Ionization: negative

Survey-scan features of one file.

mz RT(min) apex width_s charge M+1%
116.928 2.60 2.6e1 21 - -
146.941 2.60 1.1e1 12 - -
305.961 2.60 7.1e0 6 - -
114.057 2.65 1.8e1 3 - -
123.050 2.66 5.1e0 2 - -
101.940 2.66 3.4e0 4 - -
383.108 2.66 2.9e1 4 - -
153.020 2.66 1.0e1 2 - -
113.020 2.66 5.1e0 3 - -
341.105 2.67 1.1e1 4 - -
103.924 2.67 1.1e1 5 - -
466.995 2.67 9.1e0 3 - -
306.084 2.68 8.1e0 8 - -
577.129 2.69 5.1e0 4 - -
174.878 2.70 6.9e0 6 - -
118.993 2.71 8.1e0 2 - -
728.205 2.72 1.6e1 4 - -
613.138 2.72 7.1e0 6 - -
115.924 2.72 7.1e0 6 - -
376.039 2.73 4.1e0 3 - -
380.161 2.74 3.9e1 2 - -
372.035 2.74 7.1e0 4 - -
279.959 2.76 4.5e1 3 - -
508.098 2.76 3.3e1 3 - -
1049.297 2.76 2.6e1 4 - -
611.143 2.76 2.3e1 7 - -
616.133 2.76 7.1e0 3 - -
192.979 2.77 7.1e0 4 - -
121.030 2.77 2.1e1 6 - -
385.076 2.79 4.2e1 4 - -
547.144 2.79 2.2e1 4 - -
114.943 2.79 4.1e0 7 - -
371.099 2.80 3.0e1 6 - -
315.110 2.81 3.3e1 4 - -
358.027 2.82 4.4e1 9 - -
161.082 2.82 4.1e1 3 - -
116.927 2.82 2.8e1 6 - -
210.956 2.82 3.0e0 4 - -
162.894 2.82 9.1e0 7 - -
664.076 2.82 6.1e0 4 - -
359.012 2.83 3.8e1 2 - -
375.052 2.83 2.0e1 3 - -
115.920 2.83 8.4e0 3 - -
450.024 2.83 3.0e0 6 - -
152.900 2.84 7.1e0 6 - -
112.983 2.85 5.1e0 4 - -
134.866 2.86 6.1e0 7 - -
117.930 2.86 6.0e0 5 - -
359.097 2.87 5.5e1 3 - -
363.135 2.87 4.1e0 4 - -
162.984 2.88 9.1e0 7 - -
613.152 2.89 5.1e0 6 - -
206.968 2.91 1.2e1 4 - -
103.922 2.92 9.8e0 10 - -
685.031 2.92 3.0e0 3 - -
121.028 2.93 1.8e1 4 - -
115.920 2.93 7.1e0 6 - -
178.979 2.93 6.8e0 5 - -
341.108 2.93 6.5e0 4 - -
427.127 2.93 5.1e0 5 - -
501.040 2.94 4.1e0 4 - -
102.951 2.95 1.6e1 4 - -
134.989 2.96 1.0e1 5 - -
780.118 2.97 3.2e1 3 - -
146.942 2.97 1.1e1 7 - -
472.150 2.99 4.0e1 4 - -
406.020 2.99 9.1e0 4 - -
358.028 2.99 3.2e1 17 - -
116.926 2.99 3.2e1 6 - -
158.975 2.99 2.8e1 4 - -
117.931 2.99 1.3e1 4 - -
121.034 3.00 1.2e1 3 - -
474.173 3.02 1.0e1 3 - -
173.871 3.04 7.1e0 4 - -
162.987 3.04 1.1e1 5 - -
223.064 3.05 1.9e1 7 - -
612.131 3.05 5.1e0 4 - -
183.015 3.07 1.6e1 5 - -
103.923 3.07 1.1e1 3 - -
152.896 3.07 7.1e0 4 - -
621.173 3.08 6.1e0 4 - -
408.038 3.09 5.2e1 3 - -
115.919 3.10 7.1e0 4 - -
178.979 3.10 6.1e0 2 - -
117.930 3.11 7.1e0 6 - -
443.041 3.12 2.7e1 4 - -
272.094 3.12 1.7e1 4 - -
295.086 3.12 8.1e0 5 - -
445.140 3.12 7.1e0 5 - -
115.924 3.12 5.4e0 5 - -
391.128 3.13 1.8e1 4 - -
159.889 3.14 5.1e0 4 - -
100.931 3.15 8.1e0 6 - -
149.024 3.16 2.0e1 2 - -
113.021 3.16 7.1e0 3 - -
105.035 3.17 1.2e1 3 - -
162.994 3.17 5.7e0 4 - -
119.035 3.17 5.1e0 3 - -
451.028 3.18 5.1e0 4 - -
373.032 3.20 3.8e1 3 - -
